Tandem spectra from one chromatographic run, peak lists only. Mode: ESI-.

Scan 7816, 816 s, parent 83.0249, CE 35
strong (>30%): 83.0246 74.9622 62.3027 60.5365

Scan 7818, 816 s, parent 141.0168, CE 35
strong (>30%): 59.0135

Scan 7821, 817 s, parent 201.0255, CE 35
strong (>30%): 59.0135
medium (5-30%): 159.5371 126.5020 126.2972 125.6787 101.5227 71.9637 54.7590 52.3645 51.1236

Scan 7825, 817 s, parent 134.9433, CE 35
strong (>30%): 99.9249 59.0134

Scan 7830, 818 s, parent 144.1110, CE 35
strong (>30%): 144.1106 132.9549 85.9661 61.9878

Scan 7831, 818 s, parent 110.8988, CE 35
strong (>30%): 100.9037 91.2602 83.7537 76.6844 75.4015 69.1497 68.1204 66.8051

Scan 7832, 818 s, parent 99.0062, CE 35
strong (>30%): 84.1247 60.9926 59.0133
medium (5-30%): 89.7114 88.8035 87.7715 73.1548 69.2243 50.4528

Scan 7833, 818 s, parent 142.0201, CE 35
strong (>30%): 59.0135
medium (5-30%): 89.1012 78.8981 60.0167

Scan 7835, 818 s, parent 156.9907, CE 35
strong (>30%): 59.0135

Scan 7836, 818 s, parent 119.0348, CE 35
strong (>30%): 59.0135

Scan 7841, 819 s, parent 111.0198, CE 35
strong (>30%): 111.0194 91.0844 55.3730 51.1600

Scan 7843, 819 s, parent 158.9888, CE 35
strong (>30%): 59.0135

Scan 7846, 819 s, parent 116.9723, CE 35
strong (>30%): 111.1505 99.9253 75.9275 73.0292 66.9455 59.0134 54.9136

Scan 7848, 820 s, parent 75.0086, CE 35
strong (>30%): 75.0083 55.9427 53.3806

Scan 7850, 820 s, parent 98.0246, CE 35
strong (>30%): 88.3087 75.7783 71.2936 60.9926 60.5465 59.1413 51.9919 50.0912

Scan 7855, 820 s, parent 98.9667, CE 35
strong (>30%): 60.9927
medium (5-30%): 89.9651 68.9247 59.0134

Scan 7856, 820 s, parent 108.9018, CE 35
strong (>30%): 102.9782 94.0799 92.6189 91.5580 76.6909 75.5635 54.9815 54.6766

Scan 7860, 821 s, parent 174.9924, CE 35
strong (>30%): 59.0135
medium (5-30%): 172.2659 88.8270 85.8003 82.2677 78.4038 69.2747 64.4364 63.4191 57.5034

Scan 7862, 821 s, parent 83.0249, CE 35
strong (>30%): 83.0246 74.9648 68.5884

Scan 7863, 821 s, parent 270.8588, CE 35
strong (>30%): 173.5546 106.1140 88.7101 79.1850 77.1919 72.4517 71.8861 59.0134 58.1824

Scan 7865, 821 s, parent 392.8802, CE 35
strong (>30%): 156.9904 59.0133
medium (5-30%): 330.1213 279.7979 216.1158 121.8898 110.1040 95.0431 59.9694 53.9334

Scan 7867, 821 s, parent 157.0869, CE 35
strong (>30%): 59.0135

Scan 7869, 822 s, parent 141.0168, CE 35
strong (>30%): 59.0135

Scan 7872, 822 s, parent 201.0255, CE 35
strong (>30%): 59.0135
medium (5-30%): 133.6539 131.1650 117.6204 107.5490 73.6702 50.5521

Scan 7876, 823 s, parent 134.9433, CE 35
strong (>30%): 59.0134

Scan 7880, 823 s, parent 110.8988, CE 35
strong (>30%): 99.2869 95.8174 82.9524 62.9965 53.5303

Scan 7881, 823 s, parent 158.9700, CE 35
strong (>30%): 59.0135
medium (5-30%): 61.0176

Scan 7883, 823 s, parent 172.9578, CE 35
strong (>30%): 154.9469 149.2226 129.3569 100.9139 100.7318 99.3515 85.3577

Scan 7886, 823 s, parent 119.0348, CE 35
strong (>30%): 59.0135

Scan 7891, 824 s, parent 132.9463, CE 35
strong (>30%): 59.0136
medium (5-30%): 76.0220 75.0343 71.0133

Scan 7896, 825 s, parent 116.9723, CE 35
strong (>30%): 71.0204 68.9868 61.0920 59.0133 56.0653 54.0268

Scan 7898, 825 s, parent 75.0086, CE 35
strong (>30%): 75.0083 62.2144 60.6172 59.5811 58.7915 54.8158 52.4124 51.5144 51.3136

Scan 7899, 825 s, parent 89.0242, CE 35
strong (>30%): 89.0239 69.3238

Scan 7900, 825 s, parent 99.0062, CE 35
strong (>30%): 60.9926 59.0134
medium (5-30%): 88.7627 85.7548 63.3133 56.1783

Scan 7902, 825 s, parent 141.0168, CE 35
strong (>30%): 59.0135

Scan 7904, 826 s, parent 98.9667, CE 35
strong (>30%): 60.9927 59.0134
medium (5-30%): 74.2125 56.5419 56.4768 55.2165 50.8707 50.0296

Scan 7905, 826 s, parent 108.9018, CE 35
strong (>30%): 83.0613 61.1870 59.0431 58.8319

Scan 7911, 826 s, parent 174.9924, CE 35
strong (>30%): 59.0135
medium (5-30%): 84.0551 79.9136 54.9220

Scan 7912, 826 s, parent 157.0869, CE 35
strong (>30%): 59.0135

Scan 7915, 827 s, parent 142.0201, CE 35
strong (>30%): 59.0135
medium (5-30%): 134.9647 105.9952 101.0078 60.0167
weak (<5%): 92.9071

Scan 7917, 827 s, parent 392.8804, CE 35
strong (>30%): 156.9907 59.0134
medium (5-30%): 339.9777 150.0130 150.0011 78.1074 62.0409 60.9276 58.0123

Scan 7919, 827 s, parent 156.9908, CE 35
strong (>30%): 59.0135

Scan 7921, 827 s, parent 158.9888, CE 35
strong (>30%): 59.0135
weak (<5%): 61.0176

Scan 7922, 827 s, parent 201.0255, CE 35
strong (>30%): 59.0135
medium (5-30%): 91.2793 91.0488 89.1659 64.7835

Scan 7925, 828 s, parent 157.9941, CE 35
strong (>30%): 59.0135
medium (5-30%): 60.0168

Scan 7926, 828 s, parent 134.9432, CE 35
strong (>30%): 86.0767 84.9876 72.9629 59.0134

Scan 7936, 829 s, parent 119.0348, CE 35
strong (>30%): 59.0135

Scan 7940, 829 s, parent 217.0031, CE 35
strong (>30%): 174.9917 59.0135
medium (5-30%): 217.0019 105.9285 56.0076

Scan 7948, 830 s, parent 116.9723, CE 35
strong (>30%): 99.9253 73.0290 59.0133 54.9198

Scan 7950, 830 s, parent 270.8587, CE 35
strong (>30%): 214.6338 165.7833 157.9478 121.7714 120.6998 109.0277 106.7191 92.6477 80.4804 59.0133

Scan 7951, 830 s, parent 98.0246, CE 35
strong (>30%): 92.3349 88.8054 76.1225 69.8080 69.7813 67.9265 60.9925 60.6270

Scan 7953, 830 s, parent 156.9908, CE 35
strong (>30%): 59.0135

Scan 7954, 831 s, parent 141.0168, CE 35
strong (>30%): 59.0135

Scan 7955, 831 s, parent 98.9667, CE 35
strong (>30%): 91.1033 60.9926 59.0134
medium (5-30%): 73.6391 71.2240 58.8219

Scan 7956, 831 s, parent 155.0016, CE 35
strong (>30%): 59.0135

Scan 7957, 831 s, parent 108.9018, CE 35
strong (>30%): 95.2709 86.6456 81.6261 80.3959 60.2075 54.9708 53.1837

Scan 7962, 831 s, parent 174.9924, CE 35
strong (>30%): 59.0135
medium (5-30%): 158.6123 147.7811 144.7679 120.1606 111.5481 99.4617 75.5008 72.6364 61.2016

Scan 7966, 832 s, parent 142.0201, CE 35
strong (>30%): 59.0135
medium (5-30%): 91.2878 89.2942 74.5392 66.2668 60.0167 59.7960 58.3412 51.7075

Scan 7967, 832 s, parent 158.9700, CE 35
strong (>30%): 59.0135
medium (5-30%): 61.0176

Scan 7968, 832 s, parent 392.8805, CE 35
strong (>30%): 59.0135
medium (5-30%): 349.8852 289.7756 244.0204 242.8818 214.2675 212.9272 149.9825

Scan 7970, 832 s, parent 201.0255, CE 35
strong (>30%): 59.0135
medium (5-30%): 173.5430 129.5767 128.3800 117.3930 115.2498 90.5616 83.3389 75.6535 56.2755

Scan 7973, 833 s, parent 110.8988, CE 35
strong (>30%): 102.0523 83.0169 74.0157

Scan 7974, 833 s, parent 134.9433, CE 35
strong (>30%): 128.0957 105.7822 95.1904 89.6421 80.5246 73.3642 66.8521 59.0134 51.7849

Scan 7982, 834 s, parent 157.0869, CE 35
strong (>30%): 59.0135

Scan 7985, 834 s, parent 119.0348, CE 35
strong (>30%): 59.0135

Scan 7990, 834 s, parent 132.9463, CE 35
strong (>30%): 59.0135
medium (5-30%): 90.8777 85.1177 56.9221

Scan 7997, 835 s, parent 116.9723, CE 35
strong (>30%): 59.0134
medium (5-30%): 113.2459 110.6610 104.8758 97.8560 93.5876 81.6751 68.5516 61.6401 50.2042

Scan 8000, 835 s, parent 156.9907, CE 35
strong (>30%): 59.0135

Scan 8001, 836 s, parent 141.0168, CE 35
strong (>30%): 59.0135

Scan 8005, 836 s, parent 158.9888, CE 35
strong (>30%): 59.0135
medium (5-30%): 61.0176

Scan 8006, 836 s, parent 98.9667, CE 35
strong (>30%): 83.6246 76.3363 60.9927 59.0134
medium (5-30%): 91.2302 81.2485 74.0540 70.4634 53.5560

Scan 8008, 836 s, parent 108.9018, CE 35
strong (>30%): 105.1648 95.1557 93.7326 86.5132 68.4995 64.8287 60.0910 56.9539 54.1374 53.5261

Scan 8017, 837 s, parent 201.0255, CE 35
strong (>30%): 59.0135
medium (5-30%): 147.0004 102.8709 50.9246

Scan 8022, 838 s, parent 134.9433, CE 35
strong (>30%): 106.9683 88.8917 69.0616 62.9832 59.0133

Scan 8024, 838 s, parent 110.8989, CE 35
strong (>30%): 99.8762 62.9578 59.0021

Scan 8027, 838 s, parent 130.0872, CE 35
strong (>30%): 105.0734 96.5266 94.8704 90.8535 83.5709 75.2320 60.8632

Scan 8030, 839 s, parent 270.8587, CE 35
strong (>30%): 130.8365 93.9999 91.9945 59.0133 56.0551 50.0407

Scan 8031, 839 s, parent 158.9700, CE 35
strong (>30%): 59.0135
medium (5-30%): 61.0176

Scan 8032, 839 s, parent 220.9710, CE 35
strong (>30%): 166.9837 150.0099 149.9972 134.0642 127.8649 82.9627 59.0133

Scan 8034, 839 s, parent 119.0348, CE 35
strong (>30%): 59.0135

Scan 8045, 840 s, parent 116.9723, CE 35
strong (>30%): 73.0290 73.0017 59.0134 50.0194

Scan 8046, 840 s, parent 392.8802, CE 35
strong (>30%): 59.0135
medium (5-30%): 390.9989 373.0604 227.7697 169.0230 156.9904 72.9625 67.8802

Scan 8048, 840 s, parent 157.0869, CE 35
strong (>30%): 59.0135

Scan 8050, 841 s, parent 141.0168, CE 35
strong (>30%): 59.0135

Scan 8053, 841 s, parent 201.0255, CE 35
strong (>30%): 59.0135
medium (5-30%): 173.5541 130.0813 116.8347 114.2884 111.3468 97.3950 58.6427 58.0530 51.8118

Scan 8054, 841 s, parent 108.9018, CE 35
strong (>30%): 69.0707 64.8248

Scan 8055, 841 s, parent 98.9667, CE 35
strong (>30%): 60.9926 59.0133
medium (5-30%): 90.1103 66.9519 55.9737 55.9124

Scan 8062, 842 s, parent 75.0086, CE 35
strong (>30%): 75.0084 65.3607 59.7688 58.2735

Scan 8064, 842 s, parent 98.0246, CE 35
strong (>30%): 94.5606 92.1603 78.9585 73.8321 73.7332 63.0372 58.6434 56.1226 55.6209

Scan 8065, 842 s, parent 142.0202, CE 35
strong (>30%): 59.0135
medium (5-30%): 138.9283 102.9502 60.0167

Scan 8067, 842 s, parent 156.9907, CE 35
strong (>30%): 59.0135

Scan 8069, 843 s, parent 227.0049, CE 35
strong (>30%): 59.0135
medium (5-30%): 166.9832 148.9726 101.0814

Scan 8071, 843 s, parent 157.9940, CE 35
strong (>30%): 60.0168 59.0135

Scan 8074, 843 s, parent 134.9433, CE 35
strong (>30%): 107.0354 99.9250 65.9901 59.0134 57.0815
medium (5-30%): 107.9847

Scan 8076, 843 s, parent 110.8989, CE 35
strong (>30%): 91.9130 54.9055 53.9105

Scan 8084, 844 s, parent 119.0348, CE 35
strong (>30%): 59.0135

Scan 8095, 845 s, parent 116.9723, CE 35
strong (>30%): 73.0289 59.0133
medium (5-30%): 107.7837 76.2603 74.2416 58.6414

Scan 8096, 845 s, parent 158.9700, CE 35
strong (>30%): 59.0135
medium (5-30%): 61.0175
weak (<5%): 60.0167

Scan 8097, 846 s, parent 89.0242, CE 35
strong (>30%): 89.0238 52.5678 51.2691

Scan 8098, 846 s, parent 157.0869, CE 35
strong (>30%): 59.0135

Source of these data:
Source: Vibrio cholerae
Mass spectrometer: Thermo Fusion Orbitrap
Study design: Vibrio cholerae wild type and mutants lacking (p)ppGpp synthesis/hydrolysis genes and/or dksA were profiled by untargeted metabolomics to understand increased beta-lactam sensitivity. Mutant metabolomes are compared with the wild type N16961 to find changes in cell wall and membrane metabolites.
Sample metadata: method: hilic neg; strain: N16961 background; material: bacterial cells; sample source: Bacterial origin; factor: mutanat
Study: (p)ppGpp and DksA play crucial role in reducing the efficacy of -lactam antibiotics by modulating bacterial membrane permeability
